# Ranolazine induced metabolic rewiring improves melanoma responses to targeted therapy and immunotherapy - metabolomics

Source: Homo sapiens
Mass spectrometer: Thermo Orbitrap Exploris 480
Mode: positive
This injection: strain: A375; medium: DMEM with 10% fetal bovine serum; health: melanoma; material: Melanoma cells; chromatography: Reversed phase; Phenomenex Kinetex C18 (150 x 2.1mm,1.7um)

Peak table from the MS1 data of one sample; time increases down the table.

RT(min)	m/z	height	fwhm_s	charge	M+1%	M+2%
3.58	802.536	4.4e4	9	-	-	-
3.58	175.098	4.9e4	1	-	-	-
3.59	123.079	8.6e5	2	-	-	-
3.59	128.118	5.6e5	4	-	-	-
3.59	97.076	5.3e5	2	-	-	-
3.59	95.061	3.4e5	4	-	-	-
3.59	112.087	3.4e5	4	-	-	-
3.59	110.071	3.4e5	2	-	-	-
3.59	96.068	2.4e5	2	-	-	-
3.59	138.103	1.9e5	3	-	-	-
3.59	84.081	1.8e5	4	-	-	-
3.59	107.061	1.6e5	2	-	-	-
3.59	135.079	8.5e4	2	-	-	-
3.60	808.584	7.0e5	11	1	52	-
3.60	778.536	1.3e5	11	1	44	-
3.60	854.568	6.5e4	11	1	57	-
3.60	766.572	5.9e4	13	-	-	-
3.60	110.522	4.8e4	2	-	-	-
3.60	804.552	2.2e5	10	-	-	-
3.60	752.521	1.5e5	9	-	-	-
3.60	830.568	1.2e5	9	-	-	-
3.60	828.552	1.1e5	13	1	50	-
3.60	740.557	5.1e4	9	-	-	-
3.60	797.587	4.7e4	11	-	-	-
3.60	816.588	4.4e4	8	1	57	-
3.60	163.098	8.6e5	2	-	-	-
3.60	87.092	7.6e5	4	-	-	-
3.60	122.071	3.4e5	2	-	-	-
3.60	161.082	2.4e5	3	-	-	-
3.60	202.109	2.0e5	2	-	-	-
3.60	148.087	1.3e5	2	-	-	-
3.60	175.098	1.2e5	1	-	-	-
3.60	160.074	1.2e5	2	-	-	-
3.60	200.093	1.1e5	2	-	-	-
3.60	125.107	8.9e4	2	-	-	-
3.60	174.090	8.8e4	2	-	-	-
3.60	154.134	8.3e4	3	-	-	-
3.60	84.064	6.0e4	1	-	-	-
3.60	166.134	5.7e4	4	-	-	-
3.60	180.096	4.8e4	3	-	-	-
3.60	130.134	4.3e4	2	-	-	-
3.60	181.108	4.3e4	3	-	-	-
3.62	831.571	6.0e4	11	-	-	-
3.62	227.407	5.9e4	3	-	-	-
3.63	68.049	1.0e5	1	-	-	-
3.63	119.086	1.0e5	1	-	-	-
3.63	152.082	6.7e4	4	-	-	-
3.63	783.069	4.7e4	8	-	-	-
3.63	578.439	4.5e4	4	1	32	-
3.65	536.166	6.0e5	6	1	38	23
3.66	81.046	6.9e4	2	-	-	-
3.67	123.079	7.6e5	3	-	-	-
3.68	163.098	7.0e5	3	-	-	-
3.68	148.087	1.2e5	2	-	-	-
3.68	100.063	1.0e5	3	-	-	-
3.68	175.098	9.9e4	3	-	-	-
3.68	539.162	4.4e4	5	-	-	-
3.68	156.077	4.2e4	3	-	-	-
3.68	95.061	4.5e5	3	-	-	-
3.68	107.061	2.8e5	2	-	-	-
3.68	100.039	1.7e5	2	-	-	-
3.68	176.106	1.6e5	7	-	-	-
3.68	108.068	1.3e5	2	-	-	-
3.68	100.059	1.1e5	2	-	-	-
3.68	121.064	1.0e5	2	-	-	-
3.68	726.505	7.8e4	15	-	-	-
3.68	94.053	4.6e4	3	-	-	-
3.68	112.063	4.6e4	3	-	-	-
3.68	127.106	4.2e4	4	-	-	-
3.70	179.093	3.3e5	3	-	-	-
3.70	162.090	6.8e4	6	-	-	-
3.70	165.077	5.3e4	7	-	-	-
3.70	271.227	4.1e4	11	-	-	-
3.70	277.128	2.0e5	25	1	13	-
3.70	753.524	7.9e4	10	-	-	-
3.70	203.091	6.2e4	6	-	-	-
3.70	294.155	5.1e4	9	-	-	-
3.72	87.092	7.5e5	4	-	-	-
3.72	100.059	1.2e5	1	-	-	-
3.72	197.103	6.4e4	2	-	-	-
3.72	141.066	5.7e4	4	-	-	-
3.72	640.421	8.7e5	2	1	45	-
3.72	144.982	5.5e5	9	-	-	-
3.72	112.087	3.4e5	5	-	-	-
3.72	68.268	2.3e5	1	-	-	-
3.72	161.082	1.7e5	2	-	-	-
3.72	727.453	1.3e5	2	-	-	-
3.72	175.098	1.2e5	2	-	-	-
3.72	177.113	1.1e5	5	-	-	-
3.72	114.103	1.1e5	4	-	-	-
3.72	283.282	1.0e5	3	-	-	-
3.72	681.448	8.5e4	4	1	48	-
3.72	108.056	5.6e4	3	-	-	-
3.72	628.421	5.2e4	3	-	-	-
3.73	597.379	2.2e5	3	-	-	-
3.73	654.437	1.2e5	2	-	-	-
3.73	683.463	1.1e5	2	1	34	-
3.73	71.158	4.0e4	2	-	-	-
3.73	68.379	1.0e5	3	-	-	-
3.74	75.158	1.1e5	3	-	-	-
